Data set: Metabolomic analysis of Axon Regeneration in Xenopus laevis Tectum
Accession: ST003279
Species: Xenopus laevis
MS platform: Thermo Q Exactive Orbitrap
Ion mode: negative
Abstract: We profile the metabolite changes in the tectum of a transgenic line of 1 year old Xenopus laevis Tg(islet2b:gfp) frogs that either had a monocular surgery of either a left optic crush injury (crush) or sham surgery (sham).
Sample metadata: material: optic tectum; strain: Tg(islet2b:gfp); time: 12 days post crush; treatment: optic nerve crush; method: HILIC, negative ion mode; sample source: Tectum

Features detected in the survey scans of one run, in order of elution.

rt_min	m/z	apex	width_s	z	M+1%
1.88	297.1532	6.0e3	8	-	-
1.88	135.0748	6.0e3	9	-	-
1.88	89.0232	5.9e3	6	-	-
1.88	116.9274	5.8e3	6	-	-
1.88	229.8151	5.7e3	8	-	-
1.88	225.8971	5.6e3	15	-	-
1.88	71.5204	5.4e3	8	-	-
1.88	121.0103	5.2e3	13	-	-
1.88	228.7985	5.2e3	17	-	-
1.88	247.8097	5.1e3	13	-	-
1.88	260.8277	5.0e3	6	-	-
1.91	172.0912	2.9e4	12	-	-
1.91	121.9120	5.7e3	9	-	-
1.93	254.0122	9.8e4	9	-	-
1.93	136.8610	9.2e4	6	-	-
1.93	186.1031	8.1e4	7	-	-
1.93	201.8212	6.0e4	5	-	-
1.93	199.8231	4.3e4	8	-	-
1.93	180.8990	4.0e4	6	-	-
1.93	237.7649	3.4e4	10	-	-
1.93	194.9881	3.3e4	12	-	-
1.93	206.0124	2.7e4	12	-	-
1.93	142.8957	2.6e4	5	-	-
1.93	112.9867	2.4e4	4	-	-
1.93	174.0940	2.2e4	12	-	-
1.93	137.0080	1.6e4	6	-	-
1.93	222.0801	1.5e4	10	-	-
1.93	250.7389	1.4e4	10	-	-
1.93	182.9880	1.2e4	10	-	-
1.93	387.0783	1.1e4	13	-	-
1.93	121.0033	9.3e3	12	-	-
1.93	98.9056	8.0e3	14	-	-
1.93	165.9022	6.4e3	13	-	-
1.93	209.0613	5.8e3	6	-	-
1.93	174.0877	5.7e3	12	-	-
1.93	251.7867	5.6e3	12	-	-
1.93	427.1076	5.0e3	7	-	-
1.95	285.7079	6.9e4	9	-	-
1.95	287.7055	5.5e4	9	-	-
1.95	283.7099	2.7e4	9	-	-
1.95	289.7030	2.5e4	9	-	-
1.95	134.0462	1.7e4	9	-	-
1.95	253.0176	8.4e3	10	-	-
1.98	220.7665	9.8e4	9	-	-
1.98	267.7483	6.6e4	15	-	-
1.98	138.8591	5.1e4	3	-	-
1.98	265.7502	4.6e4	4	-	-
1.98	269.7463	4.4e4	10	-	-
1.98	226.7607	4.3e4	10	-	-
1.98	186.0013	3.7e4	6	-	-
1.98	144.9909	3.1e4	6	-	-
1.98	112.9823	2.4e4	6	-	-
1.98	80.9155	2.2e4	4	-	-
1.98	203.8193	1.9e4	6	-	-
1.98	351.9109	1.7e4	15	-	-
1.98	112.9825	1.5e4	12	-	-
1.98	311.6978	1.5e4	5	-	-
1.98	313.6958	1.5e4	6	-	-
1.98	271.7437	1.3e4	9	-	-
1.98	252.7366	1.2e4	12	-	-
1.98	226.8013	9.9e3	6	-	-
1.98	188.8435	8.7e3	12	-	-
1.98	315.6938	6.9e3	10	-	-
1.98	433.2359	6.4e3	5	-	-
1.98	212.8841	5.2e3	9	-	-
1.98	309.6998	5.2e3	7	-	-
1.98	186.8455	5.0e3	9	-	-
2.00	162.9815	1.0e5	36	-	-
2.00	148.9516	2.5e4	6	-	-
2.00	84.9894	1.6e4	5	-	-
2.00	224.9825	1.3e4	10	-	-
2.05	221.8002	8.2e4	5	-	-
2.05	82.9706	6.6e4	5	-	-
2.05	107.9927	4.6e4	4	-	-
2.05	123.9010	3.2e4	10	-	-
2.05	241.8989	7.1e3	12	-	-
2.11	214.8797	1.1e5	5	-	-
2.11	180.8119	6.4e4	3	-	-
2.11	170.8702	6.3e4	3	-	-
2.11	180.8991	6.3e4	5	-	-
2.11	186.0014	5.8e4	5	-	-
2.11	180.8128	5.6e4	6	-	-
2.11	136.8610	4.6e4	7	-	-
2.11	191.8546	4.1e4	5	-	-
2.11	146.9378	4.1e4	6	-	-
2.11	172.8672	3.7e4	6	-	-
2.11	137.0082	3.4e4	4	-	-
2.11	128.9586	3.3e4	4	-	-
2.11	233.8083	3.3e4	9	-	-
2.11	135.9700	3.2e4	6	-	-
2.11	158.8459	3.2e4	7	-	-
2.11	231.8104	3.0e4	9	-	-
2.11	182.8099	2.4e4	6	-	-
2.11	248.9606	1.8e4	7	-	-
2.11	235.9260	1.7e4	8	-	-
2.11	129.9748	1.7e4	6	-	-
2.11	336.8592	1.6e4	7	-	-
2.11	166.8324	1.5e4	7	-	-
2.11	125.8992	1.5e4	22	-	-
2.11	231.9316	1.3e4	8	-	-
